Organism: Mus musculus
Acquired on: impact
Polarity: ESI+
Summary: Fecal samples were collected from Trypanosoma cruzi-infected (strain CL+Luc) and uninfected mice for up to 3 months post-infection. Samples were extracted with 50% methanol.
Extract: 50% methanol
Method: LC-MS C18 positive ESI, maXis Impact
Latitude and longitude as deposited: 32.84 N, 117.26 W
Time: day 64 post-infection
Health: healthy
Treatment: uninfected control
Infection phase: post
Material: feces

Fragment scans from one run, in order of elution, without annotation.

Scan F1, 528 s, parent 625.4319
strong (>30%): 622.029
medium (5-30%): 540.008 623.034
weak (<5%): 117.095 133.088 393.971 413.976 455.990 475.997 477.989 541.008 558.017

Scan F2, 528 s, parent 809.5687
strong (>30%): 87.050 99.085 108.090 115.079 117.094 133.092 151.088 157.105 157.122 175.137 177.115 186.130 233.176 313.201 389.249 435.254 447.290 551.339 609.385 667.421 725.471 783.518

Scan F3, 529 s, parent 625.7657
strong (>30%): 622.029 623.033
medium (5-30%): 87.048 89.064 99.085 108.090 115.077 117.094 133.088 175.135 177.115 279.234 389.253 447.293 477.984 481.261 539.304 540.000 541.006 597.344 623.360 624.033

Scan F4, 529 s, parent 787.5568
strong (>30%): 87.049 108.091 117.096 157.126 175.136 233.177 447.287 733.142
medium (5-30%): 99.084 115.081 133.090 186.128 291.224 389.253 391.239 505.331 507.317 565.359 623.400 732.806 733.480 739.490

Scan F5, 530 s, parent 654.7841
strong (>30%): 99.084 117.094 175.136 389.249 447.294 505.334 563.378 621.417
medium (5-30%): 87.049 108.089 133.090 157.124 177.115 233.180 313.200 331.211 371.247 503.318 506.319 564.369 619.392 653.057

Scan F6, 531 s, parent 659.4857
strong (>30%): 117.095 175.137 313.200 331.210 389.253 447.293 505.335 563.375 621.419
medium (5-30%): 99.083 115.079 157.107 157.125 233.177 371.242 390.258 429.286 448.302 503.322 506.339 561.364 622.419

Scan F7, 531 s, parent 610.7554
strong (>30%): 87.048 89.065 99.086 115.081 117.095 133.090 144.080 157.126 175.136 177.113 233.178 371.237 389.251 437.231 447.292 451.248 505.333 553.320 563.380 567.330 608.047 608.379

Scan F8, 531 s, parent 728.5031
strong (>30%): 115.078 117.058 117.095 133.090 157.125 175.138 233.177 255.162 389.240 447.289 505.334 699.476 699.983 703.782 704.128
medium (5-30%): 89.063 447.257 563.342 563.380 593.387 679.448 703.456

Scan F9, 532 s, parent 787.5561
strong (>30%): 87.049 99.085 115.079 117.095 157.125 175.137 389.255
medium (5-30%): 137.110 157.107 186.125 233.179 331.211 391.238 403.229 447.299 449.273 505.346 621.416 623.400 681.427 739.482 785.508

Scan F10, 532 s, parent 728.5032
strong (>30%): 99.085 108.090 115.080 117.095 175.134 389.221 389.251 447.261 447.293 505.298 505.335 535.341 563.369 621.399 651.430 679.419 699.476 699.983 703.458 703.793 704.131
medium (5-30%): 709.470

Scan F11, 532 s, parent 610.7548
strong (>30%): 87.049 89.063 99.085 117.095 133.090 157.125 175.136 177.115 188.105 233.180 371.241 389.253 437.239 447.293 469.297 495.274 505.336 553.318 563.372 609.034
medium (5-30%): 115.080 393.215

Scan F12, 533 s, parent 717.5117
strong (>30%): 99.085 115.080 117.058 117.096 157.127 175.137 389.216 447.256 505.304 563.344 621.374 679.425
medium (5-30%): 87.048 186.127 331.212 389.251 448.258 564.353 680.426 714.477 714.987 715.490

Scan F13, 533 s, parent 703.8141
strong (>30%): 87.049 89.063 99.085 108.090 115.078 117.095 133.089 157.126 175.136 233.179 649.420 689.122 700.487 701.758
medium (5-30%): 177.114 232.133 389.254 437.234 649.110 670.461 670.954 702.089

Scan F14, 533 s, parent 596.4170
strong (>30%): 87.049 89.064 99.084 115.081 117.095 133.091 142.943 144.081 175.136 177.115 371.236 389.251 393.209 447.295 451.262 505.334 509.296 563.374 567.342 593.700
medium (5-30%): 487.325 593.373

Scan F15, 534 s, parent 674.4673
strong (>30%): 670.960 671.459
medium (5-30%): 89.065 99.084 108.091 115.078 117.094 133.089 175.137 177.116 614.745 641.440 641.938 670.459 671.964 672.406 672.462 672.741
weak (<5%): 363.199 615.078 615.416 619.423

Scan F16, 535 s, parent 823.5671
strong (>30%): 99.083 108.091 117.096 118.099 133.089 137.111 157.108 157.127 175.135 186.126 233.178 389.250 405.214 447.292 505.336 563.379 637.376 695.416 753.467 767.159 821.581 822.013

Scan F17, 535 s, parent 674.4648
strong (>30%): 670.958 671.463
medium (5-30%): 87.048 89.064 99.086 115.079 117.095 133.089 157.127 175.136 177.117 349.185 614.743 615.082 615.418 641.433 651.423 670.451 671.962 672.083 672.419 672.710

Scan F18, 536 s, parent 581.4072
strong (>30%): 87.048 89.063 117.094 133.089 175.137 299.137 313.199 349.182 363.200 389.256 407.227 447.295 465.267 505.358 523.308 563.382 579.369
medium (5-30%): 177.116 371.241 421.245 512.330

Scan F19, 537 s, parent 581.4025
strong (>30%): 117.094 299.141 389.254
medium (5-30%): 87.048 89.065 99.084 133.088 175.137 233.176 255.159 313.201 331.210 349.183 363.201 390.250 407.226 447.291 454.279 465.267 505.335 523.306 537.322

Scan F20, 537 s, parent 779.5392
strong (>30%): 99.086 108.090 115.080 117.095 157.126 175.136 389.252 447.293
medium (5-30%): 87.048 103.044 137.110 157.105 186.129 233.177 313.204 331.210 375.201 433.244 491.285 505.332 563.384 777.525

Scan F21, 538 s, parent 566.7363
strong (>30%): 87.048 89.065 99.085 115.082 117.093 133.090 137.114 157.128 175.136 233.178 282.274 305.160 331.215 363.200 389.254 421.240 447.291 479.287 494.311 505.331 537.325 563.373

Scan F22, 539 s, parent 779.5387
strong (>30%): 87.047 99.084 103.043 108.091 117.096 133.090 137.112 157.105 157.124 175.135 233.178 389.255 433.239 447.295 491.286 505.336 549.322 665.404 723.467
medium (5-30%): 161.085 722.805 750.510

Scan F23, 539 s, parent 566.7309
strong (>30%): 99.084 117.093 133.090 157.125 175.138 233.179 282.284 305.159 313.206 331.209 363.206 377.214 389.249 421.234 429.288 447.294 491.329 505.332 506.331 537.322 563.378 564.370

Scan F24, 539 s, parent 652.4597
strong (>30%): 447.295 649.416 649.750 650.085 650.419
medium (5-30%): 89.064 99.086 115.079 117.095 133.090 166.092 175.132 177.116 389.249 433.262 513.315 590.401 590.742 597.346 650.671 650.754 650.920

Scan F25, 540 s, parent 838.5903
strong (>30%): 87.051 99.085 108.091 115.079 117.096 133.090 151.087 157.126 175.136 233.177 291.218 377.217 389.251 435.264 447.296 505.333 551.342 563.380 667.424 725.466 783.512 836.033

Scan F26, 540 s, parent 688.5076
strong (>30%): 117.095 175.136 233.178 389.253 447.294 505.334 563.378 621.421 679.458
medium (5-30%): 99.085 157.109 186.127 313.199 331.210 371.240 390.253 448.300 503.319 506.340 564.379 622.421 680.464

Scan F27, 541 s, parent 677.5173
strong (>30%): 674.110 674.444 674.777
medium (5-30%): 87.049 99.085 108.090 115.079 117.095 157.125 175.135 233.180 675.109 675.443 675.783
weak (<5%): 101.100 137.111 177.117 291.223 309.227 367.276 619.756 659.431

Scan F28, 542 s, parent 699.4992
strong (>30%): 117.095 175.136 186.127 331.210 389.253 447.295 505.332 563.375 621.423
medium (5-30%): 87.048 99.084 133.090 157.124 177.115 233.177 313.203 390.258 448.297 622.419 644.752 645.097 679.467

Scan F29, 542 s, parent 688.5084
strong (>30%): 115.079 117.094 175.136 233.179 331.211 389.253 447.294 505.335 563.375 621.423 679.466
medium (5-30%): 157.108 157.125 186.128 313.201 371.243 390.256 448.295 506.338 564.384 622.429 680.463

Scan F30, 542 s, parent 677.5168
strong (>30%): 87.049 108.090 115.080 117.095 157.126 175.136 674.108 674.444 674.777
medium (5-30%): 89.065 99.085 118.096 137.111 176.138 233.176 291.220 367.274 619.422 619.758 659.763 675.109 675.447
